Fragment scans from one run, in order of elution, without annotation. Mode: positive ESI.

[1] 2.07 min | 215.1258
[87.0437, 11];[92.8984, 8];[131.9275, 10];[146.9920, 13];
[151.0965, 11];[151.9781, 8];[154.9805, 10];[158.9698, 14];
[161.1332, 10];[162.9108, 5];[167.0404, 6];[172.9553, 10];
[174.9921, 7];[215.1257, 100]

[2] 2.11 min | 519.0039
[157.1329, 11];[184.9458, 11];[244.9339, 16];[248.9141, 22];
[255.0898, 17];[260.9933, 17];[282.8372, 12];[284.7913, 16];
[305.0022, 14];[323.0381, 12];[328.9582, 17];[340.9181, 20];
[353.0624, 22];[368.0510, 11];[374.8615, 12];[377.8130, 13];
[442.4800, 20];[445.7755, 14];[452.4913, 17];[453.9399, 15];
[476.8669, 26];[480.4987, 14];[491.0597, 12];[498.4911, 32];
[498.7073, 12];[499.0041, 37];[507.4962, 100];[516.4957, 17]

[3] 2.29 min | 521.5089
[84.9566, 8];[150.9685, 9];[184.8296, 12];[222.0879, 7];
[228.9113, 10];[233.0353, 8];[233.0731, 8];[236.9731, 8];
[238.8641, 8];[251.1246, 12];[272.9739, 9];[305.9675, 10];
[357.8971, 9];[374.9308, 8];[382.2271, 8];[400.9085, 7];
[415.9940, 8];[427.1926, 8];[443.4127, 9];[451.4940, 9];
[478.8351, 9];[483.3000, 7];[496.4869, 8];[498.4927, 58];
[498.9827, 10];[507.4990, 100];[508.0158, 9];[508.4977, 9]

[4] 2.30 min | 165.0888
[81.0700, 8];[84.9571, 9];[87.9549, 3];[103.0147, 9];
[123.9631, 6];[124.9740, 8];[125.9828, 5];[127.9965, 5];
[131.9722, 6];[138.9636, 6];[146.8273, 5];[147.0234, 10];
[147.0630, 5];[152.1463, 9];[154.0601, 11];[165.0908, 100]

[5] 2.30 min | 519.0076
[95.0093, 28];[185.9476, 18];[247.9230, 9];[256.9494, 13];
[262.8178, 10];[284.0585, 9];[294.9534, 10];[313.2069, 13];
[318.1052, 11];[320.9129, 13];[356.8022, 11];[369.0207, 15];
[398.9102, 19];[416.1834, 13];[420.0752, 9];[442.4878, 18];
[447.9556, 24];[460.4928, 15];[482.8779, 9];[498.4925, 100];
[498.8962, 11];[499.0080, 15];[499.1952, 11];[499.9855, 14];
[507.5137, 30];[507.9906, 12];[516.2272, 14];[516.5171, 21]

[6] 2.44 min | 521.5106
[148.9962, 10];[160.9908, 14];[161.0156, 17];[213.9192, 9];
[229.9266, 14];[265.8338, 17];[295.2261, 10];[304.9066, 10];
[305.2504, 16];[307.9154, 11];[309.0617, 8];[324.3745, 10];
[326.8852, 9];[359.2499, 8];[366.8284, 11];[372.8875, 11];
[426.0816, 13];[451.4881, 24];[486.8646, 9];[498.4924, 46];
[500.8766, 10];[503.3069, 12];[503.5469, 10];[505.4546, 16];
[507.4955, 100];[507.9930, 18];[509.0000, 13];[516.5136, 14]

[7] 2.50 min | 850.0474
[82.9440, 5];[179.9065, 7];[211.1261, 5];[223.9327, 6];
[224.9333, 6];[225.9289, 6];[237.0676, 5];[247.9321, 7];
[318.9202, 5];[319.9328, 17];[347.9928, 6];[442.8583, 6];
[521.8704, 5];[523.9641, 5];[583.9881, 7];[638.7768, 5];
[655.9828, 11];[670.8257, 6];[675.9518, 5];[685.0948, 5];
[698.8521, 5];[698.9315, 5];[701.2030, 5];[701.7816, 6];
[741.5933, 6];[808.0039, 100];[809.0136, 6];[850.0457, 29]

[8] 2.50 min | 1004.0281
[80.9503, 6];[83.0219, 12];[107.9660, 4];[236.9624, 3];
[247.0558, 4];[251.0810, 4];[313.3466, 5];[376.8382, 3];
[395.4120, 5];[399.7922, 5];[416.7846, 5];[418.3318, 4];
[492.8874, 4];[510.0064, 6];[514.8749, 4];[563.8737, 3];
[581.1139, 5];[663.9129, 5];[718.3552, 3];[762.8172, 6];
[778.7763, 3];[873.0574, 3];[895.4408, 4];[922.0069, 3];
[943.9902, 100];[944.9233, 5];[944.9948, 24];[946.8450, 3]

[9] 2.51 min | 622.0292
[166.8752, 2];[207.1089, 2];[210.9216, 2];[212.9154, 2];
[221.9376, 2];[227.9275, 1];[228.9086, 2];[232.9187, 2];
[237.1178, 2];[243.9418, 2];[245.9342, 4];[246.9212, 3];
[265.9469, 2];[267.9452, 2];[269.9393, 1];[289.9393, 3];
[298.8880, 2];[331.9479, 4];[393.9687, 4];[413.9772, 2];
[415.9745, 3];[455.9896, 2];[459.9423, 1];[475.9879, 1];
[478.0026, 2];[540.0113, 11];[558.0182, 2];[622.0303, 100]

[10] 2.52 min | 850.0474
[155.9803, 6];[197.1131, 6];[211.9395, 7];[224.9911, 9];
[237.9468, 6];[238.9574, 6];[245.9380, 8];[248.9201, 7];
[256.9680, 6];[266.9427, 7];[299.9192, 13];[303.9145, 8];
[359.9528, 6];[408.0592, 5];[410.9335, 7];[506.9101, 7];
[540.7513, 8];[548.8203, 5];[563.9946, 7];[573.9710, 6];
[583.9766, 8];[675.9808, 21];[716.0155, 5];[721.0270, 6];
[774.5834, 6];[808.0079, 100];[809.0083, 20];[850.0483, 15]

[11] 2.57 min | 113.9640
[82.0352, 11];[83.0590, 10];[96.9934, 3];[108.0260, 12];
[113.9649, 100]

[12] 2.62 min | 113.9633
[90.9483, 15];[113.9635, 100]

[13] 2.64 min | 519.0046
[165.9425, 17];[168.9794, 12];[174.0386, 14];[197.9689, 16];
[250.9114, 14];[264.9936, 14];[265.0976, 13];[277.9373, 16];
[310.9421, 16];[362.8870, 15];[386.4647, 17];[397.9402, 16];
[403.0779, 15];[448.4302, 12];[451.4851, 16];[459.9066, 16];
[477.0363, 13];[498.5034, 100];[498.9964, 16];[499.4937, 17];
[502.1214, 17];[504.4512, 14];[506.1726, 20];[507.2136, 14];
[507.4968, 90];[508.0136, 47];[509.4945, 21];[510.0030, 14]

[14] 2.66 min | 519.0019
[95.0076, 29];[192.8888, 24];[228.9061, 16];[266.9850, 18];
[273.0121, 16];[285.8789, 21];[294.9219, 20];[314.9198, 16];
[325.1871, 26];[336.8523, 18];[381.8869, 15];[382.9435, 14];
[413.0192, 17];[430.9441, 15];[432.4952, 17];[433.2516, 14];
[443.9793, 15];[451.4903, 26];[460.0512, 29];[473.0028, 17];
[474.9221, 18];[497.8850, 20];[498.4894, 100];[498.9775, 20];
[499.0214, 41];[503.6532, 14];[507.5034, 82];[508.0019, 27]

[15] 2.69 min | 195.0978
[135.0440, 20];[135.0671, 29];[137.1610, 23];[138.0653, 31];
[170.9409, 22];[170.9635, 16];[172.9901, 27];[176.0390, 50];
[177.1143, 31];[195.0971, 100]

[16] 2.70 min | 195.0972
[105.0328, 13];[107.0693, 44];[113.9624, 24];[117.0920, 23];
[135.0435, 43];[135.1114, 14];[136.0486, 22];[136.9352, 16];
[137.0543, 18];[138.0992, 25];[154.9039, 8];[154.9773, 17];
[156.9862, 22];[170.9754, 17];[172.9798, 41];[178.9942, 15];
[195.1000, 100]

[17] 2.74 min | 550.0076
[115.9613, 37];[120.0760, 16];[133.9723, 34];[151.9797, 22];
[167.0360, 14];[193.9923, 15];[204.9506, 18];[248.9126, 18];
[255.9871, 15];[275.0604, 14];[328.9743, 17];[395.4666, 15];
[413.1135, 14];[442.1214, 15];[457.9286, 18];[472.3216, 14];
[498.2515, 18];[498.5000, 33];[500.4892, 16];[507.8972, 15];
[518.5086, 34];[518.9981, 14];[525.9770, 17];[526.5078, 23];
[526.9994, 100];[527.9841, 15];[529.0575, 15];[545.9658, 26]

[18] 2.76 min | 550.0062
[82.9813, 13];[115.9565, 18];[117.9537, 13];[131.0061, 13];
[133.9703, 15];[153.9751, 15];[229.9199, 15];[242.9030, 15];
[250.9154, 13];[307.1954, 14];[312.9886, 15];[319.9319, 16];
[358.9329, 14];[376.9811, 14];[405.4843, 16];[434.8405, 15];
[441.9176, 19];[451.9479, 21];[456.9444, 14];[471.4287, 27];
[507.4991, 44];[519.0012, 31];[526.9950, 79];[527.4975, 100];
[531.4955, 17];[532.5044, 15];[540.5048, 22];[541.5144, 15]

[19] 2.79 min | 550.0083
[112.9916, 10];[133.9728, 35];[134.9684, 11];[149.0186, 11];
[177.9821, 10];[203.9413, 11];[207.9239, 10];[229.9211, 14];
[290.8990, 13];[321.9420, 12];[328.9326, 11];[357.9746, 11];
[404.4969, 14];[411.3100, 15];[448.8466, 11];[493.1190, 13];
[498.9996, 17];[507.4966, 13];[508.9859, 11];[513.9896, 12];
[520.0202, 14];[526.4995, 18];[526.9962, 100];[527.4967, 14];
[530.0167, 12];[531.5213, 12];[532.2509, 10];[536.9985, 15]

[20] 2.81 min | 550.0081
[112.9243, 14];[115.9599, 56];[133.9670, 18];[219.0432, 12];
[229.9214, 23];[323.1455, 14];[324.8872, 14];[339.9489, 26];
[341.9389, 13];[350.9778, 13];[436.0704, 23];[441.1113, 18];
[454.9264, 15];[498.4904, 26];[504.9771, 16];[507.4729, 16];
[507.5212, 13];[518.4971, 14];[525.9935, 34];[526.5051, 33];
[526.9919, 100];[527.4340, 13];[527.5005, 32];[528.0040, 28];
[528.4916, 17];[528.9841, 15];[536.9998, 30];[540.5093, 22]

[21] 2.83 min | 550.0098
[113.9702, 15];[197.0127, 20];[250.9044, 14];[256.8978, 17];
[298.9467, 23];[340.9181, 17];[350.9686, 15];[387.4709, 15];
[414.0633, 15];[447.9124, 26];[449.8104, 14];[493.9022, 19];
[495.2369, 18];[498.4830, 15];[498.9982, 22];[510.6752, 27];
[526.0082, 26];[526.5092, 60];[526.8305, 16];[526.9902, 100];
[527.4914, 31];[528.0004, 16];[528.1329, 17];[536.9059, 17];
[537.9950, 16];[539.0242, 17];[540.4822, 18];[548.1119, 15]

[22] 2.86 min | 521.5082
[109.0224, 13];[169.9768, 9];[181.0804, 19];[217.0892, 17];
[229.0513, 13];[229.9202, 17];[236.9627, 10];[238.9650, 11];
[239.0947, 11];[250.9803, 9];[278.8640, 12];[282.9713, 9];
[284.9848, 15];[288.1281, 11];[319.0641, 9];[343.9289, 15];
[348.9999, 9];[350.0051, 13];[367.1817, 10];[369.1598, 9];
[432.8395, 11];[434.9739, 11];[459.0298, 11];[474.7870, 14];
[498.4900, 91];[498.9969, 10];[500.5000, 10];[507.4995, 100]

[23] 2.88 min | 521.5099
[194.9570, 12];[220.0249, 12];[229.9193, 21];[238.9782, 15];
[249.8949, 13];[258.0064, 15];[277.8339, 15];[283.0442, 16];
[300.0934, 13];[327.0274, 18];[382.1047, 13];[387.9734, 12];
[395.4811, 13];[404.8526, 12];[438.8191, 12];[451.4944, 14];
[453.9381, 18];[458.9367, 19];[458.9800, 19];[466.0493, 13];
[469.9656, 13];[498.4857, 37];[499.0024, 21];[507.4971, 100];
[507.9925, 42];[516.4947, 30];[517.4856, 19];[517.5189, 28]

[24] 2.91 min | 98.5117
[77.9982, 27];[81.9593, 23];[85.0221, 33];[87.0036, 40];
[96.0093, 100];[96.0472, 11]

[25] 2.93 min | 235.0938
[89.0105, 6];[100.9901, 7];[116.9646, 4];[128.1033, 5];
[134.8870, 5];[135.1103, 6];[147.0197, 6];[163.0254, 6];
[173.8513, 8];[174.9926, 7];[176.9869, 7];[177.0485, 6];
[188.9687, 11];[199.0045, 5];[201.0031, 7];[207.0600, 10];
[210.9464, 6];[211.0117, 6];[211.9619, 8];[213.0438, 7];
[218.0774, 6];[224.0493, 10];[228.9317, 7];[231.0282, 6];
[231.9265, 5];[235.0955, 100]

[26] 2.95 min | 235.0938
[129.9912, 6];[132.9261, 5];[142.0810, 5];[144.0025, 6];
[148.9815, 7];[159.9958, 7];[170.9988, 5];[173.9643, 7];
[175.0162, 6];[176.0351, 6];[177.0048, 8];[179.1054, 8];
[184.9523, 5];[191.0213, 12];[192.9864, 6];[195.9527, 8];
[201.0964, 9];[204.1115, 7];[210.9485, 5];[211.0246, 4];
[211.9814, 6];[214.0184, 10];[216.9233, 8];[235.0951, 100]

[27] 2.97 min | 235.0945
[133.9698, 11];[135.0461, 9];[139.1134, 10];[153.9342, 8];
[154.0984, 6];[155.0039, 8];[159.1187, 13];[174.9685, 5];
[188.9972, 3];[189.9528, 6];[191.1010, 8];[193.0351, 6];
[195.9438, 3];[229.9934, 6];[231.0313, 12];[235.0934, 100]

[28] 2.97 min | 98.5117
[77.9980, 22];[82.9978, 16];[87.0034, 100];[94.0290, 17];
[96.0092, 38]

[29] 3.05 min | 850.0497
[109.0588, 8];[114.9805, 7];[115.0854, 7];[165.9389, 8];
[175.9904, 7];[183.9987, 6];[225.9336, 10];[227.9220, 12];
[258.9610, 7];[269.9927, 13];[272.9246, 9];[291.1041, 8];
[330.8790, 7];[339.9416, 6];[342.9586, 8];[357.9944, 7];
[381.9639, 10];[386.9577, 7];[428.8398, 7];[431.9414, 15];
[543.9607, 7];[589.1514, 6];[675.9852, 11];[688.2530, 7];
[697.7001, 7];[808.0006, 100];[808.9940, 30];[850.0464, 29]

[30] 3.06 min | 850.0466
[176.1398, 5];[199.0766, 6];[212.9118, 6];[225.0106, 8];
[227.9307, 7];[228.9146, 8];[238.9586, 5];[249.8990, 5];
[254.9660, 5];[299.9294, 13];[311.8635, 5];[319.9292, 5];
[319.9516, 7];[339.9355, 8];[348.9661, 6];[408.9214, 6];
[472.9629, 5];[479.8315, 6];[481.9651, 7];[500.9935, 6];
[546.9398, 6];[627.9097, 8];[637.7864, 5];[655.9740, 9];
[675.9866, 7];[808.0056, 100];[809.0052, 10];[850.0486, 15]

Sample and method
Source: Homo sapiens
Instrument: maXis 4G
Preparation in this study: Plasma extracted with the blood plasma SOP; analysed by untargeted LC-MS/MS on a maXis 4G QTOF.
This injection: clinical group: liver cirrhosis; material: blood plasma
Project: Nobel twin study blood plasma
MassIVE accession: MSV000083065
